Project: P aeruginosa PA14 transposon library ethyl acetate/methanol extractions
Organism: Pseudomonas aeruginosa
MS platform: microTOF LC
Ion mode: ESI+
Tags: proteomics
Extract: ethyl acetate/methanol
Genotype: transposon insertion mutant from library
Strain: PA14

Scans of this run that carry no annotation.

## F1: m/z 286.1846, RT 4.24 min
130.0648:5.08
146.0585:7.93
158.0613:10.53
159.0678:44.58
160.0739:6.05
162.0569:20.58
172.0769:17.13
175.0633:10.16
176.0700:6.51
183.0677:15.31
184.0765:45.70
185.0814:12.63
186.0823:6.87
188.0689:4.69
198.0920:60.30
199.0947:9.00
200.0786:4.68
212.1063:12.29
226.1242:8.26
240.1370:6.23
268.1644:5.18
286.1815:100.00

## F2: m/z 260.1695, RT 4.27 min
146.0615:4.57
147.0689:9.25
159.0684:2.00
175.0641:43.33
176.0668:5.33
188.0711:7.64
189.0758:1.74
258.1814:2.00
260.1665:100.00

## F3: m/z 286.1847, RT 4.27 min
146.0588:3.77
158.0606:10.61
159.0684:45.21
160.0721:6.43
162.0557:12.59
172.0762:19.14
174.0583:6.43
175.0639:11.41
176.0705:5.55
183.0694:14.32
184.0768:35.57
185.0816:12.35
186.0794:7.61
188.0704:5.28
198.0908:45.85
199.0955:11.27
212.1065:8.25
226.1234:7.00
240.1392:5.99
268.1696:3.55
284.1990:4.50
286.1805:100.00

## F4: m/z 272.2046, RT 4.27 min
159.0691:45.58
160.0728:4.85
162.0551:2.51
172.0768:17.88
173.0836:4.47
184.0762:19.97
185.0829:12.62
186.0911:7.02
270.1858:35.84
272.2013:100.00

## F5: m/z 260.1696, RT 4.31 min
146.0608:4.47
147.0685:7.79
175.0642:39.97
176.0686:5.69
188.0715:7.41
189.0777:2.37
260.1669:100.00

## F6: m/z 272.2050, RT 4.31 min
130.0665:2.10
158.0580:2.76
159.0695:45.90
160.0741:4.85
162.0557:2.33
168.0819:2.91
172.0758:18.53
173.0822:3.92
175.0638:2.38
184.0770:19.73
185.0821:11.55
186.0914:7.56
198.0919:1.98
270.1862:39.75
272.2023:100.00

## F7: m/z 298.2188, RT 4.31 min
89.0411:8.69
130.0523:7.16
144.0383:6.39
156.0757:6.65
158.0632:19.44
159.0677:100.00
160.0745:14.32
169.0516:7.93
172.0754:38.63
173.0834:16.63
184.0779:14.58
186.0936:10.23
193.9394:7.16
198.0897:17.13
210.0945:6.65
216.1000:9.98
235.0802:10.74
239.1239:7.93
241.1389:7.16
264.9706:10.74
275.8817:6.90
296.2042:9.72

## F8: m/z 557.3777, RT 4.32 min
185.0777:5.55
199.0950:6.45
200.1036:4.66
270.1864:68.80
271.1944:19.18
272.2010:100.00
273.2116:9.50
274.1980:5.02
284.2004:8.06
284.6853:4.48
285.2125:4.84
286.1789:82.28
287.1854:11.11
288.1937:43.36
298.2214:10.93
298.8712:7.35
300.1977:11.11
333.2276:6.81
335.8858:5.73
411.7784:6.09
494.1609:4.66

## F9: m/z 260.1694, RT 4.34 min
146.0610:5.09
147.0690:10.09
175.0642:49.78
176.0689:6.50
188.0705:7.93
189.0760:2.10
260.1667:100.00

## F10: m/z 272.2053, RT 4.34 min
159.0688:40.43
160.0726:4.34
168.0818:3.44
172.0772:17.94
173.0814:4.58
184.0775:22.97
185.0829:15.19
186.0903:5.24
270.1867:50.83
272.2032:100.00

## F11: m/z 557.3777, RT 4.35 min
159.0641:4.73
203.0174:4.25
270.1861:92.77
271.1879:23.55
272.2014:100.00
273.2110:7.24
284.2014:5.69
286.1827:52.20
287.1771:10.04
288.1962:41.70
289.1974:5.79
300.1904:6.27

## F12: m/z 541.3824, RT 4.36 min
185.0863:4.58
270.1871:100.00
271.1923:16.37
272.1992:89.11
273.2047:7.53
286.1798:4.42

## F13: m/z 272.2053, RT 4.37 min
159.0692:44.36
160.0727:7.00
168.0808:3.09
172.0761:22.39
173.0822:3.85
184.0766:25.17
185.0828:13.56
186.0895:5.70
270.1870:33.81
272.2026:100.00

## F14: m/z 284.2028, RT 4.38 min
146.0573:12.68
156.0798:8.45
158.0621:24.12
159.0677:66.46
160.0776:17.19
162.0554:25.37
172.0776:29.17
173.0847:15.25
174.0573:17.19
175.0609:29.17
183.0682:28.34
184.0764:58.84
185.0837:29.81
186.0767:7.90
188.0686:11.09
198.0917:100.00
199.0950:17.47
201.0784:8.45
212.1052:15.94
226.1243:11.22
240.1368:17.05
284.2007:26.54

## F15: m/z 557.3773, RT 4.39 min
184.0730:6.02
270.1861:91.31
271.1921:16.17
272.2009:100.00
273.2011:12.57
286.1763:37.18
287.1845:8.20
288.1971:67.72
289.1972:11.02

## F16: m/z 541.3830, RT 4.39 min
270.1862:100.00
271.1889:24.41
272.2007:95.80
273.2047:13.75
286.1805:6.97

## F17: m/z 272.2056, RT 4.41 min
159.0688:43.21
160.0718:5.06
168.0819:2.81
172.0760:17.71
173.0813:3.47
184.0771:19.49
185.0826:11.83
186.0907:6.29
198.0908:2.39
270.1872:36.99
272.2025:100.00

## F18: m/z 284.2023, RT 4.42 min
146.0596:7.26
156.0796:7.84
158.0606:26.78
159.0682:67.72
160.0747:12.78
162.0557:21.33
172.0758:26.81
174.0538:12.66
175.0627:14.38
176.0739:6.95
183.0674:28.49
184.0760:86.43
185.0820:23.67
186.0652:14.32
188.0680:8.59
198.0920:100.00
199.0992:12.40
212.1068:18.10
226.1234:16.96
240.1369:13.28
268.1683:12.21
284.1998:9.22

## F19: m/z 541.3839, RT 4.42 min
270.1851:100.00
271.1859:19.47
272.1999:73.78
273.2028:5.74
286.1799:11.78

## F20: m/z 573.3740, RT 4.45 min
286.1801:100.00
287.1830:19.87
288.1980:55.71
289.1985:10.39

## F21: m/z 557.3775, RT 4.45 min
146.0573:4.06
270.1855:91.31
271.1873:17.59
272.2018:100.00
273.2062:11.11
286.1824:99.37
287.1841:7.69
288.1954:43.53
289.1999:11.96

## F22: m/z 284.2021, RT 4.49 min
146.0611:18.51
158.0610:24.05
159.0672:92.24
160.0769:15.53
162.0562:30.42
172.0763:34.35
174.0538:21.07
175.0630:31.37
176.0663:12.88
183.0680:34.57
184.0762:100.00
185.0809:29.05
186.0586:28.30
188.0684:13.40
198.0928:85.01
199.0979:15.95
200.0755:9.36
202.0820:10.85
212.1068:26.07
226.1216:20.10
240.1345:9.79
284.2025:65.97

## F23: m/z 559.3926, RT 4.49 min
172.0734:5.08
270.1864:54.05
271.1896:24.29
272.1985:100.00
273.2123:11.32
286.1778:15.06
287.1794:6.24
288.1967:73.39
289.1987:15.48
298.2188:8.57

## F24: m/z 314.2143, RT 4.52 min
158.0614:14.34
159.0692:63.09
160.0770:9.94
162.0531:14.77
172.0753:62.35
173.0768:12.07
174.0553:21.30
175.0640:44.46
176.0678:7.39
183.0693:13.49
184.0758:39.06
185.0827:10.51
188.0697:14.49
197.0796:10.37
198.0979:14.06
202.0903:8.52
212.1123:15.62
216.1038:9.52
226.1164:7.95
228.1428:8.95
296.2013:13.35
314.2101:100.00

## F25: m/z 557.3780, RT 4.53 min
172.0733:5.10
270.1855:95.56
271.1876:19.96
272.2000:100.00
273.2024:10.71
284.1971:17.77
285.2046:4.71
286.1802:8.18
288.1955:67.43
289.1976:8.91

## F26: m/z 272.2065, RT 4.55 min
159.0697:58.54
160.0733:7.51
168.0822:3.45
172.0772:26.27
173.0822:5.04
184.0775:25.32
185.0835:17.36
186.0901:7.43
198.0918:2.42
270.1870:43.38
272.2038:100.00

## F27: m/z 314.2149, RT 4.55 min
146.0594:7.64
158.0594:22.46
159.0691:81.40
160.0740:21.68
162.0547:7.08
172.0769:48.56
173.0836:14.16
174.0577:11.61
175.0623:27.98
183.0672:8.07
184.0759:26.44
185.0755:9.07
186.0967:10.17
188.0728:10.29
196.0741:12.61
198.0904:11.72
202.0892:9.18
212.1057:10.95
216.1015:13.16
224.1057:10.73
296.1967:11.83
314.2122:100.00

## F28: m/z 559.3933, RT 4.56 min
270.1862:32.15
271.1895:4.88
272.2013:100.00
273.2042:13.77
288.1966:66.11
289.1988:11.77

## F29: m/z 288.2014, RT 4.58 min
158.0605:4.66
159.0694:55.27
160.0721:5.84
162.0554:13.64
172.0767:12.73
173.0819:2.84
175.0631:4.08
186.0924:18.08
270.1861:2.80
288.1986:100.00

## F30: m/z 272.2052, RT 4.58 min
158.0579:1.87
159.0685:36.33
160.0725:4.58
168.0816:2.81
172.0759:14.71
173.0798:4.72
175.0609:3.78
184.0768:16.69
185.0820:8.26
186.0882:4.24
270.1852:22.11
272.2026:100.00

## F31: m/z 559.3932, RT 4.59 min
162.0562:4.65
269.2623:4.36
270.1833:66.94
271.1895:13.28
272.2011:55.81
273.2030:11.63
274.1857:5.14
286.1801:6.78
288.1964:100.00
289.2037:13.46
298.2217:14.15
299.2175:8.23

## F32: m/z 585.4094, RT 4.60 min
159.0679:6.51
172.0784:5.56
257.1742:4.09
272.2010:10.39
288.1954:57.42
289.1938:9.55
290.1963:4.30
296.1971:11.54
297.2047:5.04
298.2170:100.00
299.2215:23.93
300.2057:5.67
314.2136:13.01

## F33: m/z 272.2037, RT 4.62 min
146.0593:2.04
147.0654:1.86
159.0694:36.01
160.0750:5.77
168.0824:2.74
172.0771:17.40
173.0826:3.82
175.0652:13.66
184.0753:17.32
185.0843:13.20
186.0875:5.39
188.0733:7.32
189.0722:1.46
270.1875:32.91
272.2019:100.00

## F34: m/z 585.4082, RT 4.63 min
153.1277:4.56
159.0682:6.91
163.0561:4.82
263.1272:4.04
270.1878:21.78
271.1981:6.00
272.2014:12.38
273.2179:4.30
286.1970:4.04
287.2185:4.04
288.1956:15.52
296.1997:6.39
297.2134:4.82
298.2191:100.00
299.2203:13.43
312.1848:4.43
312.3650:4.56
314.2086:16.94
315.2116:4.56
372.3502:4.30

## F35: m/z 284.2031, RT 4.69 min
115.0511:6.17
145.0498:7.99
146.0627:14.16
159.0667:71.92
160.0733:12.47
172.0778:29.79
173.0868:6.41
174.0587:4.48
175.0625:85.84
184.0763:31.84
185.0782:16.94
186.0546:49.39
188.0737:23.97
198.0961:11.99
199.0867:5.33
200.0731:8.47
202.0875:8.72
212.0955:7.87
230.1126:4.84
239.9326:4.72
242.1494:5.69
284.2007:100.00

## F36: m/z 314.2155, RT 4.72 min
146.0599:6.37
158.0607:19.01
159.0696:93.26
160.0760:12.90
162.0555:17.21
172.0763:50.59
173.0811:10.36
174.0550:12.04
175.0621:15.37
176.0697:7.47
183.0690:6.16
184.0763:50.29
185.0818:17.77
186.0919:10.82
188.0706:9.12
196.0751:10.20
198.0885:14.77
210.0908:9.12
216.1004:8.91
296.2023:7.44
312.1924:9.56
314.2114:100.00

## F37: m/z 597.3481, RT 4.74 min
146.0573:4.67
160.0690:6.13
172.0634:5.84
185.0864:5.11
203.0266:4.82
234.8946:5.40
272.1572:5.26
283.1280:5.55
286.1882:5.40
296.2029:15.33
297.2039:8.61
298.2148:100.00
298.3157:5.40
299.2175:26.86
300.2214:15.33
312.1928:22.78
314.2058:23.07
315.2139:8.61
335.1270:5.40
347.1466:4.96
461.6565:6.42
561.2929:6.57

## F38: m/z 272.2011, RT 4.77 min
130.0666:4.51
146.0581:12.68
147.0690:6.08
159.0697:80.81
160.0710:7.86
172.0776:33.86
173.0740:7.34
175.0632:29.88
184.0753:58.59
185.0812:25.27
186.0763:10.06
270.1850:56.84
272.2012:100.00

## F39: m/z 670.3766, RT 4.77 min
129.0548:9.22
153.1310:10.66
164.9986:15.84
171.1379:16.43
187.0249:11.82
203.0172:9.51
245.0280:24.21
263.0514:9.51
263.1231:13.26
287.1453:10.38
315.1089:24.78
347.1342:10.66
381.2578:100.00
410.1020:12.10
442.5203:9.51
503.2383:30.25
519.1951:10.66
520.9104:10.66
527.3198:31.42
537.2188:26.81
585.3751:13.55
619.8104:11.24

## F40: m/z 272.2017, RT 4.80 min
105.0310:3.03
146.0621:6.06
147.0672:6.14
159.0673:46.85
160.0734:6.88
168.0797:3.69
172.0771:13.27
173.0847:3.20
175.0616:18.43
184.0746:22.61
185.0821:13.02
186.0653:4.67
187.0562:5.90
188.0711:11.14
191.0471:2.78
198.0959:4.83
200.0983:4.91
202.0860:3.20
214.1267:2.54
232.9344:2.54
270.1871:14.75
272.1993:100.00

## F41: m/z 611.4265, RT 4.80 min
172.0770:5.24
296.2079:17.05
297.1977:4.68
298.2160:69.14
299.2147:25.54
300.2269:5.80
314.2088:100.00
315.2080:21.96
393.9058:4.68

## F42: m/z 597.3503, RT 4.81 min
83.0875:6.65
97.0623:6.46
172.0778:5.89
188.0371:7.23
212.1168:5.51
219.8068:7.60
245.0498:6.84
248.0763:5.89
284.2030:21.29
285.2043:6.84
286.2144:14.45
288.2012:5.51
296.2229:5.51
298.2171:9.31
300.2272:9.31
301.1556:7.23
310.1933:6.27
312.1798:6.84
314.2112:100.00
315.2192:12.73
416.9541:6.08
562.2584:6.08

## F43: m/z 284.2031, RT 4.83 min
146.0601:19.09
158.0550:4.03
159.0714:35.45
160.0789:4.11
162.0560:4.43
172.0760:30.13
173.0817:5.32
174.0553:10.80
175.0624:53.91
184.0766:36.57
185.0818:24.57
186.0558:97.02
187.0657:6.04
188.0704:15.64
189.0766:9.91
198.0944:7.90
200.0813:7.82
201.0831:4.11
202.0880:8.14
284.2007:100.00

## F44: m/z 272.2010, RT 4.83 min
99.9278:3.50
130.0665:3.17
146.0569:7.10
147.0713:9.40
154.0672:3.61
158.0645:3.50
159.0717:33.23
160.0804:2.62
161.0434:3.72
168.0831:4.92
172.0778:13.11
175.0604:36.06
176.0628:3.39
184.0750:38.79
185.0782:21.64
186.0574:21.53
187.0896:3.61
188.0693:16.83
198.0886:3.17
269.9214:4.26
270.1861:53.76
272.2001:100.00

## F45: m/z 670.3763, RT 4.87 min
147.0661:22.16
171.1413:22.16
177.0078:10.75
179.0745:19.21
180.0824:10.75
185.0106:20.52
203.0234:16.94
211.1320:28.66
245.0397:11.08
315.1052:100.00
317.1285:14.66
331.1421:20.52
333.1079:15.64
334.9284:11.08
358.0257:11.40
381.2584:93.51
391.1538:22.47
409.1663:11.08
503.2451:41.36
527.3165:34.20
537.2285:27.37
561.2961:21.83

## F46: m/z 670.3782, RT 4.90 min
129.0547:24.19
185.0122:16.33
201.0078:17.26
201.0785:13.87
203.0221:24.50
211.1264:12.63
245.0343:31.42
263.0417:19.57
263.1198:10.78
287.1140:17.57
299.1118:10.32
315.1073:74.71
317.1228:13.10
331.1430:16.03
333.1118:10.78
381.2622:100.00
391.1546:17.87
409.1785:26.81
503.2601:12.94
527.3214:22.80
537.2243:33.13
561.2990:17.10

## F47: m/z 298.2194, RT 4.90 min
145.0574:3.62
159.0701:29.66
160.0684:1.86
161.0643:2.08
172.0769:20.45
173.0817:6.36
174.0623:4.33
175.0627:3.78
176.0721:2.80
183.0627:8.72
184.0769:17.87
185.0841:16.66
186.0881:6.36
187.0886:1.86
198.0861:2.80
199.0949:2.41
200.0918:2.08
210.0892:3.12
214.1186:1.86
269.7438:1.97
296.1962:10.47
298.2173:100.00

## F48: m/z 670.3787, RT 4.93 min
129.0559:20.07
171.1379:34.20
201.0083:20.07
209.0404:18.21
211.1310:30.86
221.0279:37.92
245.0322:19.70
263.0399:18.21
269.1051:31.98
305.1299:26.76
311.1262:18.21
315.1039:68.75
331.1516:18.59
357.1888:25.27
381.2585:100.00
382.2625:23.05
391.1571:26.39
409.1793:24.90
503.2342:55.37
527.3107:51.32
537.2108:48.32
561.2830:26.03

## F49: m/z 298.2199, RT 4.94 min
120.0470:2.47
145.0540:3.92
146.0620:3.44
159.0677:48.27
160.0752:4.33
172.0776:18.19
173.0832:6.24
175.0570:2.20
183.0640:2.58
184.0743:42.70
185.0794:15.69
186.0901:7.81
187.0914:3.96
197.0842:3.06
198.0905:3.96
210.0964:5.15
226.1268:1.94
296.2005:13.53
298.2164:100.00

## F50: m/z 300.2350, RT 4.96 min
159.0687:31.32
160.0737:4.19
172.0771:18.99
173.0799:5.46
184.0766:19.97
185.0832:7.93
186.0905:6.78
198.0892:2.64
298.2183:65.09
300.2330:100.00

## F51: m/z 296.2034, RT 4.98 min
145.0530:6.40
158.0566:6.95
159.0680:68.26
160.0727:6.49
168.0808:13.64
170.0641:6.22
172.0753:69.92
184.0763:100.00
185.0837:64.06
186.0894:17.85
196.0814:4.30
198.0843:8.14
210.0953:5.67
211.1046:4.94
212.1013:4.39
224.1186:4.39

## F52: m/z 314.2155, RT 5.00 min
146.0600:5.60
158.0591:6.59
159.0692:59.81
160.0731:4.62
162.0560:19.86
172.0765:16.81
174.0530:4.56
175.0631:24.57
176.0720:5.65
183.0680:5.65
184.0761:23.28
185.0802:5.21
186.0868:12.17
188.0703:5.15
189.0746:3.45
198.0927:21.56
214.1222:4.39
240.1351:5.77
245.1029:5.71
263.1154:3.68
312.2304:13.57
314.2123:100.00

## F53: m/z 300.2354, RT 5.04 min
159.0689:33.03
160.0706:2.54
168.0819:2.66
172.0770:15.87
173.0828:3.66
184.0757:17.41
185.0832:11.87
186.0911:6.16
298.2174:50.34
300.2325:100.00

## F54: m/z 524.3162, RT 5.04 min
83.0529:12.63
111.1201:14.87
116.9941:11.15
158.9979:18.59
169.0433:12.27
170.9918:11.52
203.0225:13.76
211.1319:41.26
219.0144:13.38
227.0927:11.52
245.1028:11.15
263.0545:13.38
272.9569:13.01
290.1314:14.12
305.1137:12.27
313.1285:15.61
317.1170:22.68
357.1870:100.00
381.2572:95.56
409.1779:11.52
434.2465:16.36
522.2648:11.52

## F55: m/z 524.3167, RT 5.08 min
85.0320:20.63
112.9958:14.92
135.1236:13.65
161.0089:18.09
171.1299:13.65
183.0974:14.28
209.0694:13.01
211.1325:94.58
227.0921:14.60
245.1070:21.26
263.1160:25.71
305.1262:18.73
317.1143:15.87
331.1473:26.03
357.1853:73.63
358.1906:21.58
373.2206:20.31
381.2625:100.00
397.2518:13.96
415.2311:21.90
433.2511:21.26
434.2564:13.96

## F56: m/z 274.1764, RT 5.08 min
117.0631:5.26
118.0652:7.77
119.0785:5.51
131.0793:6.01
146.0627:6.01
147.0681:18.30
158.0611:6.52
159.0702:38.59
160.0738:14.54
172.0790:12.53
173.0782:8.77
174.0549:9.02
175.0645:100.00
176.0706:13.79
177.0758:5.26
186.0532:8.77
188.0717:17.04
193.9395:8.02
202.0832:10.27
212.1083:6.76
215.0986:6.27
272.1966:39.84

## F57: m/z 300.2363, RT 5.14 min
159.0695:36.79
160.0725:3.96
168.0827:2.14
172.0764:18.53
173.0829:3.30
184.0763:14.72
185.0837:8.29
186.0921:3.69
298.2176:42.09
300.2339:100.00

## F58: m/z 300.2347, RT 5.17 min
145.0501:1.94
159.0701:33.79
160.0720:7.41
172.0777:12.65
174.0778:2.53
184.0753:24.62
185.0803:10.44
186.0896:7.95
198.0969:2.35
200.0986:2.35
298.2172:45.14
300.2328:100.00

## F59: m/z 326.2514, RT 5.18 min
156.0760:1.93
159.0688:14.61
160.0762:4.11
168.0767:3.19
172.0752:35.64
173.0827:6.60
175.0631:1.97
182.0933:1.72
183.0656:2.24
184.0761:11.33
185.0818:7.12
186.0930:2.85
198.0915:11.91
199.0978:5.65
200.1014:3.16
212.1055:1.72
214.1231:1.60
224.1093:2.33
324.2321:29.08
326.2492:100.00

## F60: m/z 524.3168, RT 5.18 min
112.9892:10.27
158.9928:11.48
177.0181:10.88
185.0064:17.82
201.0066:13.60
203.0251:15.71
211.1291:100.00
221.0338:12.38
271.1176:10.57
275.0677:12.38
287.1136:25.07
291.9044:10.57
305.1268:25.37
323.1328:17.82
357.1842:56.20
381.2644:62.84
382.2802:10.27
409.1843:12.68
415.2392:18.43
433.2507:11.18
446.0552:11.78
476.0800:11.18

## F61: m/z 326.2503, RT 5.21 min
159.0681:14.43
160.0731:4.86
168.0794:1.54
172.0754:37.11
173.0814:5.49
174.0991:1.54
183.0699:5.49
184.0760:11.98
185.0839:5.26
198.0924:12.57
199.0968:3.91
226.1273:1.54
254.1545:2.29
268.1761:2.21
324.2360:38.38
326.2468:100.00

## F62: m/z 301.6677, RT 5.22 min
146.0623:13.43
147.0681:8.65
148.0670:9.85
159.0680:100.00
160.0701:11.64
172.0773:38.49
173.0782:8.06
175.0682:28.64
176.0679:6.56
186.0778:8.95
187.0981:9.55
198.0891:6.86
200.0676:7.46
202.0923:7.16
209.1079:10.74
212.1083:8.06
214.1212:7.46
223.0990:6.27
227.1014:7.16
239.1141:7.16
289.1336:12.83
299.2197:23.58

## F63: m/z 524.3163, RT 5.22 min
85.0337:15.30
154.9312:14.18
158.9877:13.43
169.0496:20.15
171.1383:20.90
211.1298:100.00
221.1035:32.84
234.1821:19.40
239.0353:16.04
245.0346:23.88
245.1106:14.93
263.1171:15.30
269.0954:13.43
271.1068:13.43
287.1061:16.04
305.1245:21.26
323.1366:23.88
357.1892:85.45
381.2598:89.16
397.2193:24.26
409.1790:25.00
433.2593:15.67
